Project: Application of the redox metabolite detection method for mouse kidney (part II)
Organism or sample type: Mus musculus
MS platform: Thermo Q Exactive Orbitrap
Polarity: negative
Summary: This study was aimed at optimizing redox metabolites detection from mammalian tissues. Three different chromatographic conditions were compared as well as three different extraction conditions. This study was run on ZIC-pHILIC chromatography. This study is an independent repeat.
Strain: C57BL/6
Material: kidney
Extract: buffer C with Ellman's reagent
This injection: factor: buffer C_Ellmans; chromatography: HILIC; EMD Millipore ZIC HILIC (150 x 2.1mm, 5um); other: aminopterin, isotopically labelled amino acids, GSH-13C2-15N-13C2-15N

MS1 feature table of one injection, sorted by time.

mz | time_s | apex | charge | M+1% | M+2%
243.196 | 117 | 1.3e5 | - | - | -
645.300 | 117 | 1.2e5 | - | - | -
244.008 | 117 | 1.1e5 | - | - | -
322.075 | 118 | 2.2e5 | - | - | -
426.987 | 118 | 7.1e4 | - | - | -
169.992 | 118 | 8.8e5 | - | - | -
643.291 | 118 | 6.7e5 | - | - | -
375.249 | 118 | 5.2e5 | - | - | -
228.014 | 118 | 3.6e5 | - | - | -
205.160 | 118 | 2.7e5 | - | - | -
255.246 | 118 | 2.4e5 | - | - | -
274.001 | 118 | 2.3e5 | - | - | -
273.478 | 118 | 2.2e5 | - | - | -
308.981 | 118 | 1.9e5 | - | - | -
485.681 | 118 | 1.9e5 | - | - | -
292.006 | 118 | 1.8e5 | - | - | -
242.221 | 118 | 1.7e5 | - | - | -
615.172 | 118 | 1.7e5 | 1 | 61 | -
334.993 | 118 | 1.6e5 | - | - | -
332.974 | 118 | 1.6e5 | - | - | -
278.086 | 118 | 1.6e5 | - | - | -
254.176 | 118 | 1.4e5 | - | - | -
236.484 | 118 | 1.4e5 | - | - | -
645.170 | 118 | 1.2e5 | - | - | -
313.239 | 118 | 1.2e5 | - | - | -
251.483 | 118 | 1.2e5 | - | - | -
377.070 | 118 | 9.9e4 | - | - | -
261.646 | 118 | 9.6e4 | - | - | -
395.165 | 118 | 9.1e4 | - | - | -
292.998 | 118 | 8.6e4 | - | - | -
276.987 | 118 | 8.5e4 | - | - | -
325.095 | 118 | 7.8e4 | - | - | -
524.299 | 119 | 5.2e5 | - | - | -
349.977 | 119 | 2.7e5 | - | - | -
458.969 | 119 | 1.8e5 | - | - | -
614.457 | 119 | 1.2e5 | - | - | -
456.973 | 120 | 4.4e5 | - | - | -
197.155 | 120 | 3.9e5 | - | - | -
354.102 | 120 | 3.6e5 | - | - | -
385.224 | 120 | 3.5e5 | 1 | 22 | -
185.112 | 120 | 3.1e5 | - | - | -
235.170 | 120 | 2.9e5 | - | - | -
537.507 | 120 | 1.8e5 | - | - | -
299.202 | 120 | 1.7e5 | - | - | -
792.545 | 120 | 1.7e5 | - | - | -
568.269 | 120 | 1.7e5 | - | - | -
895.595 | 120 | 1.6e5 | - | - | -
886.559 | 120 | 1.4e5 | - | - | -
316.949 | 120 | 1.3e5 | - | - | -
369.220 | 120 | 1.0e5 | - | - | -
277.181 | 120 | 9.5e4 | - | - | -
285.086 | 120 | 8.9e4 | - | - | -
280.101 | 120 | 8.8e4 | - | - | -
544.267 | 121 | 3.6e5 | 1 | 31 | -
343.261 | 121 | 7.1e4 | - | - | -
549.959 | 121 | 7.7e5 | 1 | 32 | -
548.966 | 121 | 5.3e5 | - | - | -
621.307 | 121 | 3.7e5 | 1 | 35 | -
644.294 | 121 | 2.8e5 | - | - | -
270.171 | 121 | 2.3e5 | - | - | -
314.951 | 121 | 2.0e5 | - | - | -
183.139 | 121 | 2.0e5 | - | - | -
464.315 | 121 | 2.0e5 | - | - | -
266.140 | 121 | 1.7e5 | - | - | -
525.302 | 121 | 1.6e5 | - | - | -
294.179 | 121 | 1.6e5 | - | - | -
88.004 | 121 | 1.5e5 | - | - | -
280.059 | 121 | 1.4e5 | - | - | -
307.081 | 121 | 1.4e5 | - | - | -
195.139 | 121 | 1.4e5 | - | - | -
255.247 | 121 | 1.3e5 | - | - | -
774.547 | 121 | 1.3e5 | - | - | -
508.327 | 121 | 1.1e5 | 1 | 39 | -
477.282 | 121 | 1.1e5 | - | - | -
463.302 | 121 | 1.1e5 | - | - | -
272.187 | 121 | 1.0e5 | - | - | -
241.144 | 121 | 1.0e5 | - | - | -
459.294 | 121 | 9.8e4 | - | - | -
598.309 | 121 | 9.7e4 | - | - | -
307.583 | 121 | 9.2e4 | - | - | -
250.145 | 121 | 8.7e4 | - | - | -
240.059 | 121 | 8.4e4 | - | - | -
338.071 | 121 | 7.9e4 | - | - | -
274.476 | 121 | 7.8e4 | - | - | -
356.117 | 121 | 7.1e4 | - | - | -
363.048 | 121 | 7.1e4 | - | - | -
496.268 | 122 | 1.8e5 | - | - | -
628.328 | 123 | 8.8e5 | 1 | 36 | 9
604.326 | 123 | 8.3e5 | - | - | -
437.268 | 123 | 7.7e5 | - | - | -
478.294 | 123 | 6.5e5 | 1 | 29 | -
261.007 | 123 | 6.1e5 | 1 | 16 | -
571.290 | 123 | 4.5e5 | 1 | 27 | -
213.150 | 123 | 2.7e5 | - | - | -
240.160 | 123 | 2.5e5 | - | - | -
371.208 | 123 | 2.4e5 | 1 | 30 | -
330.134 | 123 | 1.8e5 | 2 | 26 | -
595.290 | 123 | 1.7e5 | - | - | -
132.929 | 123 | 1.6e5 | - | - | -
75.009 | 123 | 1.6e5 | - | - | -
238.145 | 123 | 1.6e5 | - | - | -
484.328 | 123 | 1.3e5 | 1 | 39 | -
481.236 | 123 | 1.1e5 | - | - | -
552.272 | 123 | 1.1e5 | - | - | -
311.296 | 123 | 1.1e5 | - | - | -
612.391 | 123 | 9.3e4 | - | - | -
376.973 | 123 | 8.9e4 | - | - | -
227.165 | 123 | 8.9e4 | - | - | -
336.091 | 123 | 8.7e4 | - | - | -
259.986 | 123 | 8.5e4 | - | - | -
300.045 | 123 | 7.7e4 | - | - | -
642.488 | 123 | 7.7e4 | - | - | -
482.289 | 123 | 7.1e4 | - | - | -
213.103 | 124 | 4.1e5 | 2 | 30 | -
185.118 | 124 | 2.5e5 | - | - | -
210.041 | 124 | 1.7e5 | - | - | -
597.305 | 124 | 1.5e5 | - | - | -
228.160 | 124 | 1.5e5 | - | - | -
522.356 | 124 | 1.2e5 | - | - | -
96.985 | 124 | 1.0e5 | - | - | -
330.056 | 124 | 8.9e4 | - | - | -
323.040 | 124 | 8.9e4 | - | - | -
214.145 | 124 | 8.5e4 | - | - | -
605.330 | 125 | 2.4e5 | - | - | -
253.144 | 125 | 1.0e5 | - | - | -
226.145 | 125 | 4.6e5 | 1 | 14 | -
239.165 | 125 | 3.3e5 | 1 | 13 | -
460.328 | 125 | 3.3e5 | - | - | -
476.279 | 125 | 3.3e5 | - | - | -
187.134 | 125 | 2.5e5 | - | - | -
462.299 | 125 | 2.3e5 | - | - | -
427.213 | 125 | 2.0e5 | - | - | -
486.344 | 125 | 1.8e5 | 1 | 51 | -
300.935 | 125 | 1.7e5 | - | - | -
225.150 | 125 | 1.2e5 | - | - | -
238.054 | 125 | 1.2e5 | - | - | -
457.235 | 125 | 1.1e5 | - | - | -
181.123 | 125 | 1.1e5 | - | - | -
398.328 | 125 | 1.1e5 | - | - | -
229.959 | 125 | 1.0e5 | - | - | -
181.087 | 125 | 7.5e4 | - | - | -
302.933 | 125 | 7.2e4 | - | - | -
435.252 | 127 | 5.6e5 | 1 | 23 | -
410.240 | 127 | 4.6e5 | - | - | -
169.123 | 127 | 4.1e5 | - | - | -
433.236 | 127 | 4.0e5 | 1 | 18 | -
436.283 | 127 | 3.8e5 | - | - | -
282.044 | 127 | 3.7e5 | - | - | -
501.281 | 127 | 3.0e5 | - | - | -
606.342 | 127 | 2.0e5 | 1 | 28 | -
167.108 | 127 | 2.0e5 | - | - | -
438.271 | 127 | 1.8e5 | - | - | -
789.531 | 127 | 1.4e5 | - | - | -
526.284 | 127 | 1.4e5 | - | - | -
463.283 | 127 | 1.3e5 | - | - | -
175.088 | 127 | 1.2e5 | - | - | -
372.070 | 127 | 1.2e5 | - | - | -
488.359 | 127 | 1.1e5 | - | - | -
578.310 | 127 | 9.4e4 | - | - | -
153.092 | 127 | 9.2e4 | - | - | -
421.273 | 127 | 9.0e4 | - | - | -
598.373 | 127 | 8.3e4 | 1 | 21 | -
121.029 | 128 | 6.2e5 | - | - | -
130.931 | 128 | 3.8e5 | - | - | -
166.040 | 128 | 2.8e5 | - | - | -
554.312 | 128 | 2.0e5 | 1 | 32 | -
117.019 | 128 | 1.7e5 | - | - | -
343.213 | 128 | 1.2e5 | - | - | -
149.010 | 128 | 1.1e5 | - | - | -
212.129 | 128 | 1.1e5 | - | - | -
212.012 | 128 | 9.1e4 | - | - | -
239.202 | 128 | 7.3e4 | - | - | -
244.155 | 130 | 6.5e5 | 1 | 12 | -
583.346 | 130 | 5.1e5 | - | - | -
243.992 | 130 | 3.4e5 | - | - | -
453.282 | 130 | 2.4e5 | - | - | -
570.342 | 130 | 1.8e5 | 1 | 40 | -
494.325 | 130 | 1.8e5 | - | - | -
459.251 | 130 | 8.9e4 | 1 | 20 | -
316.040 | 130 | 7.5e5 | 1 | 14 | 5
272.050 | 130 | 4.0e5 | 1 | 14 | -
200.129 | 130 | 3.8e5 | - | - | -
150.056 | 130 | 2.1e5 | - | - | -
431.218 | 130 | 1.4e5 | - | - | -
568.363 | 130 | 1.2e5 | 1 | 35 | -
118.041 | 130 | 9.8e4 | - | - | -
105.019 | 130 | 9.0e4 | - | - | -
147.030 | 130 | 8.8e4 | - | - | -
790.542 | 130 | 7.8e4 | - | - | -
220.147 | 130 | 7.7e4 | - | - | -
250.064 | 130 | 7.5e4 | - | - | -
438.299 | 130 | 7.4e4 | - | - | -
542.346 | 131 | 7.5e5 | 1 | 32 | -
165.019 | 131 | 6.8e5 | - | - | -
198.114 | 131 | 4.9e5 | 1 | 11 | -
242.052 | 131 | 3.2e5 | - | - | -
155.108 | 131 | 2.5e5 | - | - | -
395.257 | 131 | 1.5e5 | - | - | -
233.075 | 131 | 1.3e5 | - | - | -
540.330 | 131 | 1.2e5 | 1 | 36 | -
559.335 | 131 | 1.1e5 | - | - | -
214.181 | 131 | 1.0e5 | - | - | -
199.134 | 131 | 9.4e4 | - | - | -
723.520 | 131 | 8.0e4 | - | - | -
795.563 | 133 | 3.4e5 | 1 | 23 | -
301.157 | 133 | 2.4e5 | 1 | 23 | 5
242.140 | 133 | 2.4e5 | - | - | -
173.118 | 133 | 1.5e5 | - | - | -
254.052 | 133 | 1.2e5 | - | - | -
144.975 | 133 | 1.1e5 | - | - | -
343.192 | 133 | 1.0e5 | - | - | -
495.329 | 133 | 9.8e4 | - | - | -
151.051 | 133 | 9.7e4 | - | - | -
876.581 | 133 | 9.1e4 | - | - | -
411.242 | 133 | 8.4e4 | - | - | -
412.117 | 133 | 8.2e4 | - | - | -
768.551 | 133 | 7.6e4 | - | - | -
556.372 | 133 | 7.4e4 | - | - | -
458.313 | 133 | 7.1e4 | - | - | -
378.023 | 134 | 1.6e5 | - | - | -
272.062 | 134 | 5.3e5 | 1 | 19 | -
141.092 | 134 | 2.1e5 | - | - | -
150.002 | 134 | 1.9e5 | - | - | -
149.036 | 134 | 1.5e5 | - | - | -
284.050 | 134 | 1.2e5 | - | - | -
617.477 | 134 | 9.6e4 | 1 | 17 | -
229.145 | 134 | 9.3e4 | - | - | -
243.974 | 134 | 8.4e4 | - | - | -
303.138 | 134 | 7.4e4 | - | - | -
242.176 | 135 | 5.8e5 | 1 | 15 | -
361.202 | 135 | 2.3e5 | 1 | 33 | -
197.996 | 136 | 1.9e5 | - | - | -
277.156 | 136 | 1.8e5 | 1 | 8 | -
268.028 | 136 | 1.4e5 | - | - | -
359.187 | 136 | 1.4e5 | - | - | -
182.010 | 136 | 1.2e5 | - | - | -
321.985 | 136 | 1.2e5 | - | - | -
393.981 | 136 | 9.8e4 | - | - | -
187.007 | 137 | 8.4e5 | - | - | -
268.073 | 137 | 5.9e5 | 1 | 12 | -
207.058 | 137 | 3.8e5 | - | - | -
224.039 | 137 | 1.3e5 | - | - | -
136.040 | 137 | 1.1e5 | - | - | -
256.155 | 137 | 1.0e5 | - | - | -
252.080 | 137 | 9.7e4 | - | - | -
274.919 | 137 | 9.1e4 | - | - | -
826.563 | 137 | 7.1e4 | - | - | -
186.114 | 139 | 5.2e5 | - | - | -
398.102 | 139 | 2.5e5 | 1 | 24 | 30
159.103 | 139 | 2.1e5 | - | - | -
209.055 | 139 | 1.3e5 | - | - | -
166.009 | 139 | 1.2e5 | - | - | -
196.007 | 139 | 1.2e5 | - | - | -
320.151 | 139 | 9.2e4 | - | - | -
96.985 | 139 | 8.0e4 | - | - | -
113.061 | 139 | 7.5e4 | - | - | -
246.992 | 140 | 3.5e5 | - | - | -
295.898 | 140 | 2.0e5 | - | - | -
281.024 | 140 | 1.4e5 | - | - | -
312.055 | 140 | 5.6e5 | 1 | 21 | 2
237.034 | 140 | 3.9e5 | 1 | 12 | -
243.171 | 140 | 3.6e5 | - | - | -
128.997 | 140 | 2.8e5 | - | - | -
341.281 | 140 | 1.5e5 | - | - | -
265.029 | 140 | 1.3e5 | - | - | -
199.000 | 140 | 1.3e5 | - | - | -
208.007 | 140 | 1.0e5 | - | - | -
96.970 | 140 | 9.5e4 | - | - | -
254.140 | 140 | 9.2e4 | - | - | -
291.920 | 140 | 8.9e4 | - | - | -
822.580 | 140 | 8.5e4 | - | - | -
225.008 | 140 | 8.3e4 | - | - | -
289.922 | 140 | 8.2e4 | - | - | -
227.071 | 140 | 7.9e4 | - | - | -
76.970 | 142 | 5.9e5 | - | - | -
151.010 | 142 | 3.7e5 | - | - | -
263.013 | 142 | 2.3e5 | - | - | -
129.019 | 142 | 1.7e5 | - | - | -
184.098 | 142 | 1.6e5 | - | - | -
268.155 | 142 | 1.4e5 | - | - | -
102.056 | 142 | 1.2e5 | - | - | -
160.949 | 142 | 1.2e5 | - | - | -
155.992 | 142 | 1.0e5 | - | - | -
163.062 | 142 | 1.0e5 | - | - | -
135.030 | 142 | 9.3e4 | - | - | -
155.071 | 142 | 7.3e4 | - | - | -
216.124 | 143 | 7.4e5 | - | - | -
331.007 | 143 | 6.7e5 | 1 | 13 | 11
257.176 | 143 | 6.4e5 | 1 | 18 | -
255.060 | 143 | 4.3e5 | - | - | -
207.012 | 143 | 3.6e5 | - | - | -
241.018 | 143 | 2.5e5 | 2 | 16 | -
527.034 | 143 | 2.0e5 | 1 | 33 | -
171.066 | 143 | 1.2e5 | - | - | -
228.160 | 143 | 9.9e4 | - | - | -
128.035 | 143 | 9.6e4 | - | - | -
392.054 | 143 | 9.5e4 | - | - | -
261.128 | 143 | 9.0e4 | - | - | -
291.124 | 143 | 8.8e4 | 2 | 60 | -
135.045 | 143 | 8.8e4 | - | - | -
253.144 | 143 | 7.2e4 | - | - | -
142.070 | 144 | 9.1e5 | - | - | -
186.059 | 144 | 7.2e5 | - | - | -
248.093 | 144 | 2.3e5 | - | - | -
185.028 | 144 | 2.2e5 | - | - | -
185.969 | 144 | 1.5e5 | - | - | -
123.986 | 144 | 1.5e5 | - | - | -
121.998 | 144 | 1.5e5 | - | - | -
413.953 | 144 | 1.5e5 | - | - | -
238.128 | 144 | 1.3e5 | - | - | -
302.991 | 144 | 1.0e5 | - | - | -
342.988 | 144 | 8.4e4 | - | - | -
185.082 | 144 | 8.1e4 | - | - | -
224.083 | 144 | 7.8e4 | - | - | -
425.961 | 144 | 7.7e4 | - | - | -
433.208 | 144 | 7.6e4 | - | - | -
206.004 | 146 | 9.1e5 | - | - | -
152.989 | 146 | 7.0e5 | - | - | -
206.082 | 146 | 6.1e5 | - | - | -
178.984 | 146 | 4.8e5 | - | - | -
95.980 | 146 | 4.7e5 | - | - | -
112.986 | 146 | 3.8e5 | - | - | -
96.977 | 146 | 3.4e5 | - | - | -
181.991 | 146 | 3.3e5 | - | - | -
178.985 | 146 | 3.3e5 | - | - | -
157.087 | 146 | 3.0e5 | - | - | -
344.537 | 146 | 2.7e5 | - | - | -
228.124 | 146 | 1.9e5 | - | - | -
277.029 | 146 | 1.9e5 | - | - | -
474.102 | 146 | 1.7e5 | - | - | -
336.996 | 146 | 1.6e5 | - | - | -
110.991 | 146 | 1.6e5 | - | - | -
220.493 | 146 | 1.5e5 | - | - | -
257.487 | 146 | 1.5e5 | 2 | 43 | -
536.651 | 146 | 1.3e5 | - | - | -
315.023 | 146 | 1.1e5 | - | - | -
512.656 | 146 | 1.1e5 | - | - | -
239.140 | 146 | 1.1e5 | - | - | -
263.140 | 146 | 1.1e5 | - | - | -
394.993 | 146 | 1.1e5 | - | - | -
323.451 | 146 | 9.8e4 | - | - | -
382.551 | 146 | 9.2e4 | - | - | -
227.165 | 146 | 8.9e4 | - | - | -
306.964 | 146 | 8.7e4 | - | - | -
220.019 | 146 | 8.3e4 | - | - | -
315.011 | 146 | 8.3e4 | - | - | -
415.234 | 146 | 7.9e4 | - | - | -
366.987 | 146 | 7.1e4 | - | - | -
305.011 | 146 | 7.1e4 | - | - | -
525.161 | 147 | 4.3e5 | - | - | -
616.473 | 147 | 2.3e5 | - | - | -
480.975 | 147 | 1.1e5 | - | - | -
389.218 | 147 | 7.9e4 | - | - | -
214.108 | 147 | 9.4e5 | - | - | -
171.103 | 147 | 9.0e5 | - | - | -
525.664 | 147 | 8.6e5 | 2 | 45 | -
136.054 | 147 | 8.6e5 | - | - | -
475.111 | 147 | 8.0e5 | 1 | 16 | -
235.492 | 147 | 7.7e5 | 2 | 20 | -
229.156 | 147 | 7.3e5 | - | - | -
170.082 | 147 | 6.8e5 | - | - | -
334.051 | 147 | 6.4e5 | - | - | -
236.093 | 147 | 6.2e5 | - | - | -
501.665 | 147 | 6.0e5 | 2 | 74 | -
414.096 | 147 | 5.9e5 | 1 | 19 | 33
167.046 | 147 | 5.8e5 | - | - | -
259.034 | 147 | 5.7e5 | - | - | -
141.983 | 147 | 5.5e5 | - | - | -
309.101 | 147 | 5.4e5 | 1 | 5 | -
168.012 | 147 | 5.4e5 | - | - | -
514.673 | 147 | 5.2e5 | 2 | 32 | -
151.051 | 147 | 5.1e5 | - | - | -
351.003 | 147 | 4.9e5 | 1 | 23 | 9
255.160 | 147 | 4.7e5 | - | - | -
209.990 | 147 | 4.4e5 | - | - | -
394.118 | 147 | 4.1e5 | - | - | -
392.102 | 147 | 4.0e5 | 2 | 31 | -
513.665 | 147 | 4.0e5 | 2 | 75 | -
178.999 | 147 | 3.9e5 | - | - | -
518.051 | 147 | 3.9e5 | - | - | -
513.162 | 147 | 3.6e5 | - | - | -
229.023 | 147 | 3.1e5 | - | - | -
341.045 | 147 | 3.1e5 | - | - | -
401.219 | 147 | 3.0e5 | 1 | 6 | -
197.012 | 147 | 2.9e5 | - | - | -
384.596 | 147 | 2.7e5 | - | - | -
378.242 | 147 | 2.6e5 | - | - | -
314.107 | 147 | 2.6e5 | - | - | -
537.160 | 147 | 2.5e5 | 2 | 60 | -
423.965 | 147 | 2.5e5 | - | - | -
106.017 | 147 | 2.5e5 | - | - | -
122.025 | 147 | 2.4e5 | - | - | -
419.617 | 147 | 2.4e5 | - | - | -
244.497 | 147 | 2.4e5 | 2 | 50 | -
242.140 | 147 | 2.2e5 | - | - | -
500.658 | 147 | 2.2e5 | - | - | -
381.543 | 147 | 2.1e5 | - | - | -
623.096 | 147 | 2.1e5 | - | - | -
277.075 | 147 | 1.9e5 | - | - | -
329.668 | 147 | 1.9e5 | - | - | -
